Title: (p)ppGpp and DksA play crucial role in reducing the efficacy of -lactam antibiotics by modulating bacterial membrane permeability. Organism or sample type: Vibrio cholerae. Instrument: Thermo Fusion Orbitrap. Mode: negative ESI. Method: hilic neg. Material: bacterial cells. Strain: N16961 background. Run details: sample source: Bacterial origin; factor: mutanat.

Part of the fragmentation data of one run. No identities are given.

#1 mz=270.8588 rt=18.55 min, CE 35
strong (>30%): 59.0134 66.0076 68.9635 77.0156

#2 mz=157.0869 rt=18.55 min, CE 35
strong (>30%): 59.0135

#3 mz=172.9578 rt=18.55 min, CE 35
strong (>30%): 50.9677 51.5326 53.5668 60.8085 69.5639 74.0376 77.4046 108.3431 131.3113 154.9469

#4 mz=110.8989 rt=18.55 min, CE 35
strong (>30%): 51.4044 55.7907 57.0136 58.8515 60.4386 91.8744

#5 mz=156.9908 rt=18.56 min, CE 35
strong (>30%): 59.0135

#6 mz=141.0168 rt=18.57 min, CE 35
strong (>30%): 59.0135

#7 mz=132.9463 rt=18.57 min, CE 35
strong (>30%): 59.0135
medium (5-30%): 71.0133 100.0868 115.0028

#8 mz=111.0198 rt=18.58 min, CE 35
strong (>30%): 52.5337 56.1427 58.6561 59.8215 65.0351 65.1743 76.4351 88.8692 111.0197

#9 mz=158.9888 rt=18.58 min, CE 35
strong (>30%): 59.0135
weak (<5%): 61.0176

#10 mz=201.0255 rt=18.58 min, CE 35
strong (>30%): 59.0135
medium (5-30%): 55.8189 65.5151 112.3594 119.9217 126.6652

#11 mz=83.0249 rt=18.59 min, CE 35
strong (>30%): 50.7332 53.0349 53.3941 53.5177 55.7693 56.6773 58.1932 58.2157 60.2250 63.9473 66.3988 83.0245

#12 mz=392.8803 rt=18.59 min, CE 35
strong (>30%): 59.0133 150.0004 156.9905
medium (5-30%): 84.8970 140.0278 149.9813

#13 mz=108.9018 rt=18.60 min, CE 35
strong (>30%): 54.9708 58.9837 65.0881 97.9943

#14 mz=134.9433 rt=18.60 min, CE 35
strong (>30%): 59.0134 79.9442 107.0362 132.8546

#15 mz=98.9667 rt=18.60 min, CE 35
strong (>30%): 60.9927
medium (5-30%): 57.7825 59.0134 69.8186 69.8297 71.8015 85.4285

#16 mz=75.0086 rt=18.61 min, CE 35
strong (>30%): 75.0082
medium (5-30%): 57.8079 58.0968 62.6835 65.5732

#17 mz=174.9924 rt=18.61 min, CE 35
strong (>30%): 59.0135
medium (5-30%): 51.4507 56.4799 58.6382 86.7205 87.6641 90.5587 112.2115 126.6629 132.9815 144.8452 148.3033

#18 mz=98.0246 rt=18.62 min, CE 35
strong (>30%): 50.6125 60.9927 61.6874 68.9103 72.0912 80.5041 94.1414

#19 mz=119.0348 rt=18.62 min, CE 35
strong (>30%): 59.0135

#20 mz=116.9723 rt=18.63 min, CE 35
strong (>30%): 51.3618 53.2164 56.4045 57.3202 59.0133 73.0290 93.7188 99.3829 103.8155 104.3664

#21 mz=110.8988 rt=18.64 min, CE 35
strong (>30%): 52.8556 53.1909 54.6916 62.9000 70.8974 93.3111

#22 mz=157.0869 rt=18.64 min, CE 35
strong (>30%): 59.0135

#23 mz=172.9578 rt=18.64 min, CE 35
strong (>30%): 69.1035 75.0141 89.1234 138.0177 154.9470

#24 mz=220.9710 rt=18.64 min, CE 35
strong (>30%): 59.0134 59.0675 166.9832 217.7800

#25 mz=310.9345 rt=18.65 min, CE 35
strong (>30%): 59.0134 88.9759
medium (5-30%): 246.8776

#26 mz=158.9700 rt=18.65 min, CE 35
strong (>30%): 59.0135
weak (<5%): 61.0176

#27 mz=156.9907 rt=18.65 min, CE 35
strong (>30%): 59.0135

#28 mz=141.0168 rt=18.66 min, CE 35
strong (>30%): 59.0135

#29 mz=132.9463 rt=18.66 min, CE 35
strong (>30%): 59.0135
medium (5-30%): 51.9646 55.2298 65.0139

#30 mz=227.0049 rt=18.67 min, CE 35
strong (>30%): 59.0135
medium (5-30%): 148.9727 166.9835
weak (<5%): 58.9690

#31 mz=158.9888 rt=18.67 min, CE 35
strong (>30%): 59.0135
weak (<5%): 61.0177

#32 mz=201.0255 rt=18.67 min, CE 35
strong (>30%): 59.0135
medium (5-30%): 51.5828 54.7835 55.1714 58.2112 59.7470 60.0477 69.4576 70.7657 76.6264 152.7488 159.4869 169.1754 173.5540

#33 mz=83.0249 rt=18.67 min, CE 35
strong (>30%): 51.2998 56.7742 56.8852 57.6384 61.4409 63.3155 65.6381 74.2407 76.5138 77.6970 83.0245

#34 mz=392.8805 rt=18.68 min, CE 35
strong (>30%): 59.0134 120.0011 156.9902
medium (5-30%): 83.9176 149.9906 255.8597 370.0826

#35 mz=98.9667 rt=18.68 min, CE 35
strong (>30%): 59.0135 60.9928
medium (5-30%): 52.9796 57.9036

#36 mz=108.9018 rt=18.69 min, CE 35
strong (>30%): 66.0633 92.0445 93.0638

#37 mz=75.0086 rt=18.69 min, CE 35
strong (>30%): 52.7276 57.0795 59.7549 60.1008 73.2121 75.0082

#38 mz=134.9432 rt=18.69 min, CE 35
strong (>30%): 50.8364 54.7021 57.7441 58.1133 66.3417 82.2585 83.4002 83.6617 89.4761 99.9255 118.4547 128.3247

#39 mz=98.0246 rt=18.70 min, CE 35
strong (>30%): 50.9131 52.5899 69.4148 70.6236 75.8225 77.9816 80.4446 90.7217

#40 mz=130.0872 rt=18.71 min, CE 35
strong (>30%): 51.4267 63.4618 75.5504 94.5067 105.7227 107.5514
